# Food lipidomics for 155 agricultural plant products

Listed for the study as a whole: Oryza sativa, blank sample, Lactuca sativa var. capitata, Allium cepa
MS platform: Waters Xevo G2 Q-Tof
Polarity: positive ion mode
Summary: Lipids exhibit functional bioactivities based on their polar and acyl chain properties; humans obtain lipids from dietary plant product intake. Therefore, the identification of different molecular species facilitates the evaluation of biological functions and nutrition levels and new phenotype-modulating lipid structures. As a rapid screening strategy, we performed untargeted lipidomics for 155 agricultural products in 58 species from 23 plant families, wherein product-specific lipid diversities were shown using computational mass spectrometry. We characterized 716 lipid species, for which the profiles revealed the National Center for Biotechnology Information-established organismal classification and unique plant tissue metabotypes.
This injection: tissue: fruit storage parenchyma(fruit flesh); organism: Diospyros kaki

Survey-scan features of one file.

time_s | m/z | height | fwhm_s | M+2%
453 | 151.126 | 3.2e2 | 3 | -
453 | 848.669 | 2.9e2 | 2 | -
453 | 777.623 | 5.2e2 | 3 | -
453 | 780.640 | 3.7e2 | 2 | -
454 | 114.092 | 3.2e2 | 7 | -
454 | 540.466 | 3.1e2 | 2 | -
454 | 766.689 | 7.2e2 | 7 | -
454 | 864.684 | 4.5e2 | 2 | -
454 | 279.162 | 3.1e2 | 2 | -
454 | 111.095 | 7.2e2 | 2 | -
454 | 170.141 | 4.6e2 | 2 | -
454 | 806.634 | 4.4e2 | 2 | -
455 | 118.088 | 2.4e2 | 1 | -
455 | 137.110 | 3.6e2 | 1 | -
455 | 199.173 | 2.8e2 | 2 | -
455 | 207.161 | 2.5e2 | 1 | -
455 | 880.750 | 5.7e2 | 2 | -
455 | 767.700 | 3.9e2 | 2 | -
455 | 842.735 | 3.9e2 | 2 | -
455 | 804.621 | 3.8e2 | 3 | -
455 | 808.728 | 2.3e2 | 2 | -
456 | 139.121 | 4.6e2 | 2 | -
456 | 171.150 | 4.3e2 | 4 | -
456 | 911.789 | 3.9e2 | 2 | -
456 | 882.744 | 2.7e2 | 2 | -
456 | 427.367 | 2.6e2 | 3 | -
456 | 125.114 | 2.6e2 | 2 | -
456 | 301.218 | 4.2e2 | 11 | -
456 | 803.647 | 3.9e2 | 2 | -
456 | 754.690 | 5.3e2 | 8 | -
456 | 761.644 | 2.5e2 | 2 | -
457 | 779.621 | 7.3e2 | 9 | -
457 | 766.702 | 4.3e2 | 3 | -
457 | 805.644 | 3.3e2 | 2 | -
457 | 445.379 | 2.8e2 | 2 | -
457 | 241.203 | 2.5e2 | 5 | -
457 | 805.655 | 3.8e2 | 2 | -
457 | 183.150 | 2.6e2 | 2 | -
457 | 190.959 | 8.1e2 | 5 | -
457 | 149.935 | 6.7e2 | 3 | -
